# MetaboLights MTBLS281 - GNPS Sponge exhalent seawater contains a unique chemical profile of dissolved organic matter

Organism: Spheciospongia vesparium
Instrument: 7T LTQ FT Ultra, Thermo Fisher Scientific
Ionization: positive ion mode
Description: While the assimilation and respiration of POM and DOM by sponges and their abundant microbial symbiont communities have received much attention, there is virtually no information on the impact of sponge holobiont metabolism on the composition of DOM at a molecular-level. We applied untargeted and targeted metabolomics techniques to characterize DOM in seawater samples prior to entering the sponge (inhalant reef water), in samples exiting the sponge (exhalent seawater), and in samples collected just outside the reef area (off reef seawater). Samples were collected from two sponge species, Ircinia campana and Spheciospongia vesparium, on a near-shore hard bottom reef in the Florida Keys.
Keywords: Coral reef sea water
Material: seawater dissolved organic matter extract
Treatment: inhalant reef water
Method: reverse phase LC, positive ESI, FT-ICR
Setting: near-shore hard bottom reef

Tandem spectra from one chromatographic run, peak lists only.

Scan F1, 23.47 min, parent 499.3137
399.1181 -- 100 / 481.2976 -- 44 / 453.0961 -- 25 / 480.7535 -- 24 / 463.3434 -- 16 / 377.3811 -- 11 /
400.3582 -- 11 / 456.0678 -- 10 / 413.2154 -- 7 / 482.1401 -- 7

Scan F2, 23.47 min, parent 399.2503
300.1086 -- 100 / 299.1102 -- 53 / 382.1742 -- 23 / 199.1991 -- 19 / 199.9658 -- 17 / 383.1953 -- 15 /
391.3638 -- 4 / 311.3033 -- 4 / 285.2471 -- 4 / 364.3071 -- 3

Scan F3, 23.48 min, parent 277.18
259.0980 -- 100 / 235.2849 -- 22 / 231.1315 -- 19 / 249.1798 -- 16 / 260.1011 -- 14 / 203.0914 -- 13 /
233.2534 -- 11 / 217.1561 -- 10 / 218.1118 -- 9 / 221.2581 -- 7

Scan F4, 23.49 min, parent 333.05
315.0819 -- 100 / 305.0550 -- 83 / 182.8839 -- 14 / 287.2312 -- 12 / 297.2062 -- 9 / 236.1840 -- 9 /
277.0164 -- 9 / 314.1497 -- 8 / 168.9361 -- 7 / 289.2568 -- 7

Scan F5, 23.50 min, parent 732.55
714.2015 -- 100 / 715.2910 -- 72 / 600.4088 -- 60 / 562.2643 -- 59 / 686.1526 -- 53 / 488.3232 -- 51 /
551.3626 -- 50 / 689.2167 -- 45 / 643.2668 -- 42 / 365.2736 -- 42

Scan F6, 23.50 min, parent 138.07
95.9860 -- 100 / 96.9324 -- 45 / 119.9133 -- 29 / 109.9646 -- 28 / 121.0782 -- 21 / 55.8944 -- 5 /
95.0772 -- 4 / 69.0173 -- 4 / 108.8591 -- 3 / 136.0467 -- 2

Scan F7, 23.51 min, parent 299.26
281.2234 -- 100 / 199.0300 -- 21 / 282.0863 -- 15 / 239.1439 -- 13 / 256.1577 -- 11 / 271.0195 -- 10 /
272.1867 -- 9 / 257.0927 -- 9 / 253.2199 -- 8 / 241.2557 -- 7

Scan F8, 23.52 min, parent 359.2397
341.2183 -- 100 / 342.2360 -- 32 / 313.1061 -- 27 / 316.1219 -- 18 / 323.1602 -- 16 / 331.1608 -- 16 /
317.0672 -- 15 / 299.0849 -- 13 / 326.9567 -- 13 / 289.8345 -- 10

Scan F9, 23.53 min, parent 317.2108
299.1266 -- 100 / 271.1173 -- 25 / 257.1572 -- 21 / 275.1938 -- 12 / 281.0868 -- 10 / 243.0387 -- 7 /
215.1469 -- 7 / 289.2128 -- 7 / 201.1989 -- 6 / 253.2335 -- 5

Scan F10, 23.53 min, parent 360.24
342.1546 -- 100 / 360.2416 -- 64 / 343.1672 -- 24 / 341.1965 -- 22 / 328.0186 -- 15 / 300.3173 -- 13 /
314.1076 -- 11 / 316.0468 -- 9 / 243.1820 -- 9 / 324.9810 -- 8

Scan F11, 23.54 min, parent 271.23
253.1235 -- 100 / 229.0963 -- 30 / 243.0876 -- 23 / 235.0493 -- 21 / 201.0152 -- 15 / 228.1433 -- 10 /
211.0386 -- 9 / 215.0638 -- 8 / 254.2150 -- 8 / 187.0981 -- 8

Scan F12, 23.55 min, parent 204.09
185.9890 -- 100 / 125.9475 -- 62 / 167.9493 -- 30 / 138.0472 -- 13 / 188.9927 -- 11 / 176.0322 -- 7 /
143.9581 -- 5 / 162.0416 -- 5 / 186.9209 -- 4 / 163.0805 -- 4

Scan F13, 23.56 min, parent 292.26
219.1779 -- 100 / 274.1340 -- 36 / 246.0296 -- 10 / 275.1662 -- 7 / 264.1046 -- 7 / 232.9629 -- 5 /
251.0061 -- 5 / 265.1989 -- 5 / 231.9976 -- 5 / 248.1057 -- 5

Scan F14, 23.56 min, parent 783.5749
765.2157 -- 100 / 747.1299 -- 55 / 752.4059 -- 34 / 411.4017 -- 30 / 581.2054 -- 29 / 293.8268 -- 27 /
775.1635 -- 26 / 662.0782 -- 21 / 421.4634 -- 21 / 703.9893 -- 20

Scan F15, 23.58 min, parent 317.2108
300.1746 -- 100 / 258.1551 -- 19 / 272.2085 -- 18 / 276.1167 -- 16 / 290.2464 -- 12 / 274.1097 -- 10 /
257.2549 -- 9 / 282.1574 -- 9 / 275.1890 -- 8 / 301.1682 -- 8

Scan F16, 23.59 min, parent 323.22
305.0057 -- 100 / 306.3081 -- 25 / 287.1113 -- 17 / 276.9830 -- 15 / 268.1209 -- 15 / 295.0740 -- 12 /
264.1675 -- 10 / 265.2049 -- 9 / 279.2516 -- 9 / 263.2414 -- 9

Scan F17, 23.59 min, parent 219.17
203.0857 -- 100 / 177.1041 -- 60 / 201.0799 -- 50 / 202.1350 -- 25 / 162.9869 -- 19 / 190.9552 -- 18 /
204.2473 -- 16 / 176.0853 -- 12 / 174.9745 -- 12 / 121.0495 -- 12

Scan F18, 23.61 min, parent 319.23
301.1523 -- 100 / 283.1035 -- 16 / 273.1166 -- 10 / 259.2203 -- 7 / 275.0952 -- 7 / 291.1931 -- 6 /
302.1757 -- 6 / 274.0327 -- 5 / 228.9942 -- 5 / 260.1302 -- 5

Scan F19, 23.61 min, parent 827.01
727.7036 -- 100 / 809.3076 -- 93 / 808.2841 -- 60 / 791.3149 -- 40 / 626.5731 -- 37 / 698.1492 -- 35 /
491.6831 -- 34 / 734.9526 -- 34 / 605.2445 -- 31 / 636.3458 -- 28

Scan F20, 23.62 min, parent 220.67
203.0490 -- 100 / 202.1049 -- 84 / 178.1241 -- 43 / 204.0831 -- 43 / 176.1400 -- 33 / 179.0300 -- 23 /
192.0468 -- 22 / 193.2159 -- 19 / 177.1106 -- 16 / 165.1206 -- 14

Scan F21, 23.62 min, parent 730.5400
712.0248 -- 100 / 712.8845 -- 68 / 651.7856 -- 45 / 694.7446 -- 40 / 589.2354 -- 29 / 618.3262 -- 20 /
670.1489 -- 16 / 496.5610 -- 15 / 672.4271 -- 14 / 671.1742 -- 12

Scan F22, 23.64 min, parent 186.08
168.0107 -- 100 / 143.9287 -- 31 / 125.9883 -- 20 / 126.9551 -- 11 / 137.9937 -- 6 / 141.9485 -- 6 /
154.0323 -- 6 / 114.1263 -- 5 / 129.9853 -- 4 / 84.1014 -- 4

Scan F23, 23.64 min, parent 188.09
169.9709 -- 100 / 125.9865 -- 72 / 160.0477 -- 24 / 146.0719 -- 12 / 171.1464 -- 10 / 128.0919 -- 10 /
160.9949 -- 8 / 167.8855 -- 6 / 166.0961 -- 5 / 151.8944 -- 5

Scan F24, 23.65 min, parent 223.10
205.0913 -- 100 / 176.9009 -- 78 / 223.0981 -- 61 / 163.0101 -- 35 / 207.0760 -- 31 / 204.0681 -- 28 /
164.1649 -- 25 / 178.1888 -- 21 / 206.1558 -- 19 / 124.8768 -- 16

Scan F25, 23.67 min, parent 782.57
764.2255 -- 100 / 761.2114 -- 45 / 632.7158 -- 39 / 736.8239 -- 26 / 767.3260 -- 17 / 753.9255 -- 17 /
687.1717 -- 16 / 738.0300 -- 14 / 718.3676 -- 13 / 702.3354 -- 13

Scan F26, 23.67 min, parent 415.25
397.1654 -- 100 / 398.0951 -- 36 / 357.2342 -- 23 / 369.1663 -- 18 / 379.0398 -- 16 / 355.3552 -- 14 /
341.4092 -- 11 / 253.2438 -- 11 / 373.0654 -- 10 / 371.0988 -- 9

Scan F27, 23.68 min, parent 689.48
670.9557 -- 100 / 672.1155 -- 18 / 639.2568 -- 16 / 609.0981 -- 10 / 656.4824 -- 10 / 605.0953 -- 9 /
576.0453 -- 8 / 349.0217 -- 8 / 554.2274 -- 7 / 513.0679 -- 7

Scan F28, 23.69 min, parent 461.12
443.0767 -- 100 / 442.2000 -- 65 / 316.1590 -- 29 / 425.1604 -- 28 / 417.3397 -- 25 / 444.1635 -- 18 /
277.0009 -- 18 / 415.1115 -- 18 / 400.0881 -- 17 / 416.1595 -- 16

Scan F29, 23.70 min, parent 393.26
265.0267 -- 100 / 347.0890 -- 51 / 221.0522 -- 38 / 375.0566 -- 34 / 219.1148 -- 13 / 357.2837 -- 9 /
393.2549 -- 8 / 289.3191 -- 8 / 237.1293 -- 7 / 135.0778 -- 5

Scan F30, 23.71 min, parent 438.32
420.1519 -- 100 / 393.1113 -- 59 / 421.1265 -- 52 / 395.2457 -- 29 / 377.0831 -- 26 / 402.0421 -- 18 /
234.2480 -- 15 / 394.2397 -- 14 / 306.7933 -- 13 / 392.2843 -- 11

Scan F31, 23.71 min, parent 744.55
726.1077 -- 100 / 697.9164 -- 33 / 660.2789 -- 30 / 375.2412 -- 29 / 597.2040 -- 25 / 682.3386 -- 24 /
524.1521 -- 21 / 669.2924 -- 19 / 515.3518 -- 14 / 735.0708 -- 14

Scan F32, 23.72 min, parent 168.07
125.9767 -- 100 / 150.0917 -- 71 / 138.0675 -- 40 / 140.0772 -- 25 / 124.0083 -- 21 / 150.9731 -- 21 /
98.0852 -- 19 / 126.9934 -- 13 / 124.8854 -- 12 / 139.0527 -- 6

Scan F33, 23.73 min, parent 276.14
258.0079 -- 100 / 216.0966 -- 21 / 259.1775 -- 19 / 230.2319 -- 15 / 234.2470 -- 11 / 186.0716 -- 9 /
261.1037 -- 9 / 217.0279 -- 7 / 215.1074 -- 7 / 204.1151 -- 7

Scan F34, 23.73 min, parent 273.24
255.0936 -- 100 / 245.1899 -- 22 / 213.0542 -- 19 / 214.0128 -- 19 / 215.0508 -- 18 / 227.1225 -- 17 /
203.1132 -- 13 / 256.2477 -- 13 / 231.0254 -- 12 / 229.0494 -- 11

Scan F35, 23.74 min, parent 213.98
172.9579 -- 100 / 196.0479 -- 72 / 195.1775 -- 46 / 168.0759 -- 36 / 171.1204 -- 26 / 157.9915 -- 23 /
171.9291 -- 22 / 130.0658 -- 20 / 154.0019 -- 17 / 186.1273 -- 14

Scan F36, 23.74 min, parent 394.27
348.1072 -- 100 / 264.9696 -- 87 / 266.0882 -- 85 / 376.2091 -- 77 / 221.2632 -- 39 / 376.9889 -- 26 /
222.0784 -- 25 / 358.2138 -- 24 / 321.2656 -- 17 / 220.1208 -- 16

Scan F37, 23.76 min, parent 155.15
72.9102 -- 100 / 113.8660 -- 57 / 137.0737 -- 37 / 113.0126 -- 17 / 109.0432 -- 15 / 127.1483 -- 12 /
138.1137 -- 11 / 112.1063 -- 10 / 109.9960 -- 6 / 94.9190 -- 4

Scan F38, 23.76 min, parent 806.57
788.3669 -- 100 / 775.8663 -- 52 / 770.3707 -- 49 / 561.9830 -- 25 / 616.7308 -- 17 / 717.2289 -- 17 /
734.7637 -- 16 / 411.2425 -- 15 / 320.8400 -- 14 / 753.5352 -- 14

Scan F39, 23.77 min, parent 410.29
393.1502 -- 100 / 392.1325 -- 42 / 366.4278 -- 7 / 364.1071 -- 6 / 332.0789 -- 5 / 350.0754 -- 5 /
268.0982 -- 5 / 395.1729 -- 5 / 382.0860 -- 4 / 324.2937 -- 4

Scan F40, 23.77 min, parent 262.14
205.9958 -- 100 / 244.1128 -- 94 / 247.1448 -- 59 / 202.1206 -- 42 / 203.0485 -- 22 / 218.2511 -- 19 /
220.0719 -- 18 / 216.0930 -- 18 / 245.0542 -- 14 / 234.1591 -- 14

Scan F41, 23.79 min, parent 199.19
181.0954 -- 100 / 171.1003 -- 24 / 84.0618 -- 24 / 157.0592 -- 23 / 82.9294 -- 22 / 93.9590 -- 20 /
80.9001 -- 19 / 69.9058 -- 18 / 97.0350 -- 16 / 157.9375 -- 15

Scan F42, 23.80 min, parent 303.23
285.2100 -- 100 / 286.2012 -- 8 / 257.1566 -- 7 / 178.9716 -- 5 / 223.1965 -- 4 / 244.0836 -- 4 /
259.1765 -- 4 / 243.0913 -- 3 / 203.2274 -- 3 / 275.2224 -- 3

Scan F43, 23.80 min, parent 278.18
236.0884 -- 100 / 260.1538 -- 43 / 235.1357 -- 23 / 261.1843 -- 8 / 219.2560 -- 7 / 263.1746 -- 6 /
233.8328 -- 4 / 178.1239 -- 4 / 232.0775 -- 4 / 218.1323 -- 4

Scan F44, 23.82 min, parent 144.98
126.9073 -- 100 / 85.9811 -- 45 / 85.0022 -- 37 / 98.0797 -- 26 / 103.0462 -- 26 / 99.0132 -- 24 /
70.9948 -- 21 / 73.0357 -- 19 / 87.9554 -- 18 / 117.0855 -- 17

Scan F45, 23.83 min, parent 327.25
309.1412 -- 100 / 310.0904 -- 15 / 281.1405 -- 14 / 291.1984 -- 12 / 284.2541 -- 11 / 270.1472 -- 9 /
268.2485 -- 9 / 282.2123 -- 9 / 286.2209 -- 8 / 285.1696 -- 8

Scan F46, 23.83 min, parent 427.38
409.0902 -- 100 / 269.1864 -- 61 / 383.1544 -- 33 / 410.0417 -- 30 / 381.2325 -- 27 / 347.0345 -- 20 /
368.0282 -- 17 / 369.3969 -- 16 / 331.0587 -- 14 / 315.3449 -- 13

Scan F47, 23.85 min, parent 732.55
714.1543 -- 100 / 688.1887 -- 81 / 489.8493 -- 65 / 453.1505 -- 61 / 428.1732 -- 60 / 586.1879 -- 52 /
686.2183 -- 50 / 696.2539 -- 46 / 675.7803 -- 38 / 605.6012 -- 35

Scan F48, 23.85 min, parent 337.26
319.0671 -- 100 / 320.0745 -- 19 / 301.2827 -- 18 / 291.0516 -- 16 / 305.1636 -- 11 / 309.1336 -- 11 /
309.9904 -- 9 / 294.0748 -- 8 / 276.2075 -- 8 / 295.3124 -- 7

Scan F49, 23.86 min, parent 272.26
255.1714 -- 100 / 254.1070 -- 83 / 272.2592 -- 44 / 230.1644 -- 17 / 231.2069 -- 17 / 236.1408 -- 16 /
244.0953 -- 14 / 226.1302 -- 13 / 212.2056 -- 10 / 245.0606 -- 9

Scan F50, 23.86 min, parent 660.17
643.3674 -- 100 / 624.0406 -- 63 / 641.8027 -- 58 / 580.0834 -- 52 / 642.5881 -- 47 / 547.4521 -- 42 /
453.5296 -- 41 / 545.2579 -- 35 / 617.2477 -- 31 / 613.9656 -- 28

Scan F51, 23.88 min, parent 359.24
341.1476 -- 100 / 342.1334 -- 26 / 299.1173 -- 13 / 323.0745 -- 13 / 331.1866 -- 11 / 327.1104 -- 11 /
315.1454 -- 11 / 300.8501 -- 9 / 344.2891 -- 8 / 281.1649 -- 7

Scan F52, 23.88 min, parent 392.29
374.3320 -- 100 / 148.9920 -- 63 / 375.2475 -- 43 / 150.0174 -- 37 / 166.9766 -- 23 / 349.2746 -- 23 /
332.2627 -- 23 / 280.0335 -- 21 / 364.1520 -- 16 / 356.1636 -- 16

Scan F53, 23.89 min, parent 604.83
586.1125 -- 100 / 586.9088 -- 41 / 587.4180 -- 33 / 522.1029 -- 22 / 525.2437 -- 19 / 569.1730 -- 12 /
523.3777 -- 12 / 532.2738 -- 11 / 545.1186 -- 11 / 559.1703 -- 11

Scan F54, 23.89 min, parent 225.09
207.0969 -- 100 / 104.8625 -- 65 / 146.9577 -- 59 / 206.0688 -- 26 / 197.0673 -- 21 / 183.1372 -- 21 /
164.9996 -- 20 / 184.0609 -- 20 / 179.1909 -- 19 / 208.1844 -- 15

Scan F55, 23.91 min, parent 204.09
185.9612 -- 100 / 125.9280 -- 77 / 167.9293 -- 37 / 138.0738 -- 16 / 162.0668 -- 16 / 189.1163 -- 12 /
187.1318 -- 10 / 176.1282 -- 7 / 163.0400 -- 5 / 144.1363 -- 4

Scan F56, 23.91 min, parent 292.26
219.1083 -- 100 / 274.0048 -- 30 / 275.0680 -- 19 / 246.0894 -- 8 / 233.2219 -- 5 / 247.0996 -- 4 /
232.1932 -- 4 / 260.1639 -- 3 / 264.8968 -- 3 / 262.9122 -- 3

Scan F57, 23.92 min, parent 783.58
765.0313 -- 100 / 701.3115 -- 47 / 655.6346 -- 39 / 567.3714 -- 37 / 721.1985 -- 36 / 765.6210 -- 29 /
771.4340 -- 26 / 404.3138 -- 24 / 691.3978 -- 20 / 335.9773 -- 18

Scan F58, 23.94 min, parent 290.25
177.0731 -- 100 / 272.1022 -- 33 / 134.9745 -- 30 / 121.0019 -- 28 / 175.1166 -- 25 / 94.9107 -- 18 /
262.0346 -- 9 / 247.1608 -- 8 / 107.0563 -- 6 / 273.1931 -- 6

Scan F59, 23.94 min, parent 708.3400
708.3477 -- 100 / 690.2655 -- 64 / 691.2162 -- 27 / 646.1259 -- 27 / 662.1268 -- 23 / 541.2817 -- 23 /
507.1467 -- 20 / 676.8923 -- 17 / 665.2603 -- 17 / 664.2735 -- 16

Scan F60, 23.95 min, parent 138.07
95.9045 -- 100 / 109.8645 -- 35 / 119.9645 -- 20 / 116.9084 -- 9 / 69.0316 -- 7 / 85.0591 -- 5 /
95.0441 -- 4 / 55.9840 -- 4 / 92.0452 -- 2

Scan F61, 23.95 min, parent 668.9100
651.0220 -- 100 / 650.1339 -- 67 / 335.2740 -- 19 / 630.0474 -- 16 / 456.8947 -- 14 / 594.9636 -- 14 /
587.3466 -- 13 / 597.0758 -- 13 / 493.0028 -- 12 / 652.3160 -- 12

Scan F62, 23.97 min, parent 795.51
595.4568 -- 100 / 737.1228 -- 23 / 706.9493 -- 23 / 641.7003 -- 17 / 326.1452 -- 14 / 454.1735 -- 13 /
360.9913 -- 12 / 737.7260 -- 11 / 777.0108 -- 11 / 781.9632 -- 10

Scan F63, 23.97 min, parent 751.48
551.2363 -- 100 / 734.2442 -- 42 / 732.8257 -- 35 / 733.3943 -- 35 / 674.4752 -- 17 / 401.2338 -- 12 /
723.0731 -- 10 / 332.9766 -- 9 / 696.9022 -- 9 / 575.2039 -- 6

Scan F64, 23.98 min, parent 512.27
494.1763 -- 100 / 494.9404 -- 40 / 476.1432 -- 40 / 467.7363 -- 38 / 468.3342 -- 26 / 368.2437 -- 25 /
493.4550 -- 22 / 365.8772 -- 19 / 253.1165 -- 18 / 294.3084 -- 18

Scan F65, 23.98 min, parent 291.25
273.0469 -- 100 / 178.1053 -- 66 / 177.1308 -- 55 / 120.9481 -- 32 / 135.1341 -- 31 / 175.1962 -- 20 /
176.0567 -- 19 / 274.2520 -- 16 / 191.1275 -- 15 / 136.0411 -- 12

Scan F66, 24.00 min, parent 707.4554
507.3054 -- 100 / 689.3958 -- 20 / 663.1007 -- 17 / 599.1505 -- 10 / 468.3181 -- 8 / 463.1908 -- 7 /
690.4227 -- 7 / 405.3267 -- 6 / 661.0433 -- 6 / 283.2498 -- 6

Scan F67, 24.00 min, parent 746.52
729.2957 -- 100 / 728.2374 -- 47 / 737.2048 -- 24 / 358.8753 -- 20 / 710.1469 -- 14 / 702.5057 -- 14 /
440.3617 -- 14 / 626.1329 -- 14 / 699.5009 -- 13 / 667.3619 -- 12

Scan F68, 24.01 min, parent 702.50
227.0482 -- 100 / 685.1622 -- 97 / 684.1547 -- 27 / 693.8178 -- 18 / 359.0516 -- 14 / 271.1313 -- 12 /
644.9950 -- 11 / 403.1883 -- 11 / 667.0643 -- 8 / 385.1400 -- 8

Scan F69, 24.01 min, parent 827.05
808.4197 -- 100 / 742.4921 -- 76 / 807.4066 -- 68 / 790.1669 -- 57 / 637.4852 -- 49 / 467.1042 -- 44 /
747.3484 -- 35 / 334.0343 -- 34 / 781.2945 -- 34 / 779.5818 -- 30

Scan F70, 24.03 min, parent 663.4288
463.2015 -- 100 / 645.0861 -- 10 / 464.1956 -- 7 / 575.4403 -- 5 / 419.4511 -- 5 / 619.3980 -- 4 /
600.8374 -- 3 / 460.6987 -- 3 / 599.6224 -- 3 / 547.4026 -- 3

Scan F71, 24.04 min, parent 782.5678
746.2222 -- 100 / 738.5410 -- 53 / 732.0622 -- 49 / 700.5197 -- 34 / 764.3242 -- 31 / 647.0529 -- 29 /
720.3001 -- 25 / 765.2919 -- 24 / 368.9003 -- 21 / 556.1136 -- 19

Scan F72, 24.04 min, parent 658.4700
227.2082 -- 100 / 641.2368 -- 75 / 640.3942 -- 24 / 622.0753 -- 9 / 553.3754 -- 5 / 358.9908 -- 4 /
642.0571 -- 4 / 627.3057 -- 4 / 558.1244 -- 4 / 513.2275 -- 4

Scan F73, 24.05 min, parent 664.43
463.2900 -- 100 / 464.2463 -- 51 / 420.2576 -- 14 / 617.9166 -- 9 / 646.6240 -- 8 / 647.2159 -- 8 /
620.4221 -- 5 / 575.4183 -- 5 / 645.9620 -- 4 / 437.0729 -- 4

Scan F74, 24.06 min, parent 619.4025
419.1909 -- 100 / 420.2119 -- 13 / 583.5200 -- 11 / 575.3162 -- 10 / 601.2448 -- 9 / 602.2944 -- 8 /
530.1514 -- 6 / 375.2805 -- 5 / 417.1125 -- 5 / 548.1275 -- 4

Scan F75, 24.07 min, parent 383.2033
327.0591 -- 100 / 267.0645 -- 24 / 281.0856 -- 12 / 365.2232 -- 10 / 347.2301 -- 3 / 366.2411 -- 2 /
225.0616 -- 2

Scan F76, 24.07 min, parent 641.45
227.2210 -- 100 / 623.2315 -- 26 / 623.9243 -- 25 / 605.3264 -- 11 / 622.6771 -- 9 / 609.0723 -- 9 /
259.0006 -- 6 / 585.3295 -- 5 / 597.3776 -- 5 / 562.2555 -- 5

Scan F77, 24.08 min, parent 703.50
686.1376 -- 100 / 685.0671 -- 60 / 666.8652 -- 23 / 227.2032 -- 23 / 461.3490 -- 15 / 645.1540 -- 13 /
665.4997 -- 13 / 694.0499 -- 12 / 667.4661 -- 12 / 583.4661 -- 11

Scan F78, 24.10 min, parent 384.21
328.1560 -- 100 / 327.0637 -- 30 / 384.2101 -- 25 / 268.0166 -- 21 / 282.2495 -- 11 / 366.1780 -- 10 /
267.1138 -- 10 / 281.1235 -- 4 / 226.0787 -- 3 / 338.0305 -- 3

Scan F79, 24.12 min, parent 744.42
383.2016 -- 100 / 384.1976 -- 91 / 327.0802 -- 4 / 700.1001 -- 3 / 725.8218 -- 3 / 727.1614 -- 3 /
328.1318 -- 2 / 712.6323 -- 2 / 519.2518 -- 2

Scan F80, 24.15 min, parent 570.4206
553.1963 -- 100 / 227.2239 -- 88 / 552.1772 -- 11 / 358.9333 -- 4 / 527.0999 -- 2 / 499.1278 -- 2

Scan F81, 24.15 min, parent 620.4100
620.4070 -- 100 / 419.3134 -- 21 / 420.3197 -- 15 / 602.2569 -- 4 / 603.1674 -- 2 / 574.1692 -- 1 /
584.2932 -- 1 / 585.0036 -- 1 / 567.7827 -- 1 / 575.2324 -- 1

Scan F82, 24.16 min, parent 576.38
375.2127 -- 100 / 558.2147 -- 18 / 376.3005 -- 16 / 487.3386 -- 8

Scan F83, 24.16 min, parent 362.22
260.0015 -- 100 / 259.0211 -- 58 / 287.8836 -- 18 / 344.0961 -- 17 / 184.9638 -- 9 / 185.9429 -- 7 /
345.1811 -- 6 / 286.8820 -- 6 / 319.2213 -- 5 / 317.1098 -- 4

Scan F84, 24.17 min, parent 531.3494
331.1384 -- 100 / 513.0778 -- 30 / 494.8196 -- 14 / 332.0341 -- 8 / 287.0157 -- 7 / 443.4026 -- 5 /
305.1002 -- 5

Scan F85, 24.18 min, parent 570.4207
553.1542 -- 100 / 554.1246 -- 54 / 227.1256 -- 50 / 228.1823 -- 19 / 534.9695 -- 4 / 499.3010 -- 4 /
562.6217 -- 4 / 500.2184 -- 3 / 527.6786 -- 3 / 555.0970 -- 3

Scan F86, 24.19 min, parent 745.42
727.0819 -- 100 / 745.4307 -- 97 / 385.1390 -- 36 / 383.1512 -- 24 / 658.7410 -- 22 / 331.0970 -- 18 /
687.4991 -- 17 / 626.3480 -- 16 / 709.0859 -- 16 / 604.6475 -- 15

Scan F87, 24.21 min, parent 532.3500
331.1267 -- 100 / 332.1650 -- 26 / 514.3230 -- 12 / 305.2023 -- 8 / 443.1591 -- 5 / 333.3692 -- 4 /
513.7559 -- 4 / 514.9652 -- 4

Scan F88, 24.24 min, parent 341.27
323.0361 -- 100 / 285.0737 -- 39 / 313.2197 -- 37 / 173.1169 -- 20 / 276.9723 -- 16 / 299.1222 -- 16 /
281.3475 -- 16 / 324.3111 -- 13 / 296.1543 -- 12 / 298.2157 -- 11

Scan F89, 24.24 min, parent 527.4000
510.1542 -- 100 / 509.1497 -- 51 / 228.2190 -- 39 / 227.1991 -- 31 / 518.7344 -- 9 / 517.9517 -- 8 /
399.0694 -- 8 / 473.1262 -- 8 / 497.3452 -- 7 / 353.1200 -- 7

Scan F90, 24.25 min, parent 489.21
471.1608 -- 100 / 395.1645 -- 50 / 225.0973 -- 39 / 288.0930 -- 25 / 472.0780 -- 25 / 446.2733 -- 22 /
453.2491 -- 19 / 287.1609 -- 17 / 470.3814 -- 14 / 262.1225 -- 13

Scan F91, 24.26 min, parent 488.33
287.1302 -- 100 / 470.2404 -- 32 / 471.1388 -- 29 / 225.1694 -- 27 / 395.2555 -- 26 / 287.8006 -- 21 /
453.0841 -- 10 / 461.0511 -- 9 / 444.4591 -- 7

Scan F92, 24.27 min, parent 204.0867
185.9962 -- 100 / 125.9740 -- 58 / 167.9274 -- 32 / 189.0422 -- 13 / 137.9632 -- 11 / 187.1465 -- 8 /
176.0396 -- 8 / 163.1108 -- 6 / 143.9663 -- 4 / 162.1294 -- 4

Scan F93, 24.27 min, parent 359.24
341.2111 -- 100 / 342.1485 -- 29 / 315.2343 -- 14 / 313.0612 -- 13 / 309.0435 -- 9 / 313.9499 -- 8 /
247.2523 -- 8 / 285.1318 -- 7 / 299.0818 -- 7 / 323.1854 -- 7

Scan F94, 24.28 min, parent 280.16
205.8097 -- 100 / 262.1478 -- 49 / 204.8838 -- 29 / 149.8733 -- 28 / 148.8966 -- 21 / 263.0453 -- 10 /
237.9881 -- 6 / 220.1030 -- 6 / 234.0568 -- 6 / 265.2132 -- 6

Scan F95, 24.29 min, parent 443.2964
443.2908 -- 100 / 425.1532 -- 17 / 242.9410 -- 7 / 407.1070 -- 4 / 426.1830 -- 4 / 410.9971 -- 3 /
397.1389 -- 3 / 424.0734 -- 2 / 399.1270 -- 2 / 389.0170 -- 2

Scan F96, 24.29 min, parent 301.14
283.1430 -- 100 / 245.0338 -- 25 / 255.1636 -- 23 / 284.0637 -- 21 / 282.0259 -- 19 / 227.0565 -- 18 /
256.9529 -- 16 / 273.0090 -- 14 / 258.1116 -- 13 / 259.1352 -- 12

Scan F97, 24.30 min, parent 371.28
371.2842 -- 100 / 353.1669 -- 21 / 327.1402 -- 5 / 310.9493 -- 4 / 354.1888 -- 4 / 315.0668 -- 3 /
147.1373 -- 3 / 328.2714 -- 3 / 325.2591 -- 2 / 326.0661 -- 2

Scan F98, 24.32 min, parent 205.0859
148.9565 -- 100 / 187.0609 -- 14 / 177.0394 -- 7 / 162.9987 -- 6 / 169.0654 -- 6 / 163.9419 -- 5 /
126.9123 -- 4 / 121.0643 -- 3 / 144.9856 -- 2

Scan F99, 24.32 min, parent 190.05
148.9473 -- 100 / 172.1010 -- 11 / 173.0859 -- 7 / 147.8892 -- 6 / 133.9972 -- 4 / 146.0792 -- 4 /
145.0186 -- 3 / 159.9969 -- 2 / 108.0907 -- 2

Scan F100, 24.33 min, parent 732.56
714.0528 -- 100 / 617.2067 -- 52 / 688.7700 -- 43 / 612.3286 -- 41 / 715.4725 -- 37 / 697.1522 -- 37 /
659.9777 -- 36 / 687.6608 -- 35 / 475.2252 -- 34 / 696.2228 -- 34

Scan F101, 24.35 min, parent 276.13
258.2622 -- 100 / 230.0913 -- 24 / 218.2267 -- 17 / 216.2266 -- 17 / 244.0674 -- 12 / 203.1572 -- 12 /
232.1003 -- 11 / 231.1364 -- 11 / 248.0933 -- 10 / 259.2943 -- 9

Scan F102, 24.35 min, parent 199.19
181.0512 -- 100 / 157.1143 -- 38 / 140.1426 -- 28 / 182.2322 -- 22 / 98.0375 -- 19 / 121.9239 -- 19 /
142.8889 -- 19 / 171.1212 -- 18 / 69.9734 -- 16 / 83.9070 -- 15

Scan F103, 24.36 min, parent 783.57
765.4776 -- 100 / 459.1755 -- 65 / 764.9390 -- 65 / 711.0963 -- 53 / 703.6605 -- 46 / 751.8969 -- 38 /
654.5687 -- 34 / 753.3973 -- 33 / 701.1261 -- 28 / 511.4129 -- 25

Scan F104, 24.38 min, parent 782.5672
666.2649 -- 100 / 764.1441 -- 81 / 773.7070 -- 81 / 737.1168 -- 80 / 546.2661 -- 43 / 719.0615 -- 41 /
516.6063 -- 39 / 623.0961 -- 36 / 675.4869 -- 35 / 426.1421 -- 35

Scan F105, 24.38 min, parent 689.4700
397.0122 -- 100 / 609.7364 -- 89 / 540.4998 -- 89 / 543.4370 -- 88 / 671.1862 -- 80 / 555.5246 -- 75 /
515.4154 -- 70 / 645.3582 -- 62 / 653.3138 -- 57 / 672.2357 -- 55

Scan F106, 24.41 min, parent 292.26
219.1095 -- 100 / 274.1048 -- 30 / 274.9767 -- 6 / 248.2567 -- 6 / 233.0946 -- 5 / 264.0475 -- 4 /
246.2066 -- 3 / 265.2592 -- 3 / 277.2487 -- 3 / 256.1275 -- 2

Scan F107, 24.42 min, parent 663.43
463.3118 -- 100 / 644.9816 -- 57 / 646.2333 -- 22 / 620.6230 -- 21 / 464.3334 -- 18 / 627.3762 -- 18 /
644.1887 -- 15 / 602.7130 -- 14 / 645.6052 -- 14 / 505.2065 -- 13

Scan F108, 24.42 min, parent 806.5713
788.0509 -- 100 / 760.4008 -- 65 / 438.9977 -- 46 / 610.2590 -- 40 / 365.3916 -- 33 / 742.3269 -- 27 /
384.1775 -- 27 / 595.5037 -- 26 / 708.2239 -- 25 / 748.4324 -- 25

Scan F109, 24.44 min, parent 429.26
411.1419 -- 100 / 385.2091 -- 36 / 412.2632 -- 26 / 393.2542 -- 24 / 387.3534 -- 23 / 383.0958 -- 21 /
371.1979 -- 17 / 347.3319 -- 15 / 229.2229 -- 10 / 401.3751 -- 10

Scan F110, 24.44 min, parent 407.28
265.0872 -- 100 / 221.0814 -- 58 / 389.2077 -- 57 / 361.1364 -- 52 / 219.1249 -- 24 / 237.0491 -- 11 /
379.2212 -- 9 / 303.3103 -- 8 / 363.0910 -- 7 / 345.3943 -- 7

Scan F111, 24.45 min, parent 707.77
689.3771 -- 100 / 690.1087 -- 95 / 507.3441 -- 72 / 628.5931 -- 41 / 671.0192 -- 39 / 634.3786 -- 38 /
368.9451 -- 32 / 672.2936 -- 32 / 483.5740 -- 29 / 621.0294 -- 27

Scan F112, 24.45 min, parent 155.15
72.9289 -- 100 / 137.0518 -- 18 / 112.9999 -- 10 / 127.0098 -- 9 / 112.1126 -- 5 / 137.9931 -- 5 /
108.9747 -- 5 / 110.0203 -- 3

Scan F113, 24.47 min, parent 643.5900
625.1271 -- 100 / 626.3018 -- 31 / 589.4589 -- 28 / 530.2057 -- 25 / 579.1838 -- 25 / 581.4048 -- 23 /
525.3784 -- 21 / 514.9348 -- 21 / 607.2043 -- 18 / 603.9807 -- 17

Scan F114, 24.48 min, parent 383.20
365.1015 -- 100 / 327.2117 -- 70 / 267.1341 -- 24 / 338.8510 -- 21 / 336.9826 -- 21 / 281.2181 -- 14 /
347.1664 -- 12 / 293.2528 -- 11 / 350.9660 -- 11 / 318.9823 -- 10

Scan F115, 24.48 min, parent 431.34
413.1188 -- 100 / 387.2711 -- 12 / 413.8096 -- 8 / 394.9675 -- 7 / 403.3441 -- 7 / 389.2911 -- 7 /
371.2281 -- 7 / 369.1805 -- 6 / 343.1628 -- 6 / 414.3492 -- 6

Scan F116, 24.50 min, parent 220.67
203.0930 -- 100 / 202.0196 -- 96 / 178.1040 -- 68 / 204.0872 -- 61 / 179.1583 -- 43 / 192.1667 -- 33 /
177.0117 -- 28 / 161.0189 -- 27 / 150.0150 -- 24 / 162.0107 -- 21

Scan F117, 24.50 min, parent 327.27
309.1530 -- 100 / 310.1841 -- 17 / 281.1827 -- 10 / 226.9494 -- 7 / 251.0976 -- 7 / 285.2495 -- 6 /
266.9870 -- 5 / 215.1329 -- 5 / 298.2048 -- 4 / 269.1487 -- 4

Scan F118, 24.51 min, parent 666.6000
648.1889 -- 100 / 593.2481 -- 85 / 649.1921 -- 83 / 657.1672 -- 78 / 622.3471 -- 76 / 638.3144 -- 56 /
621.0489 -- 55 / 322.1717 -- 51 / 629.5856 -- 48 / 342.0916 -- 44
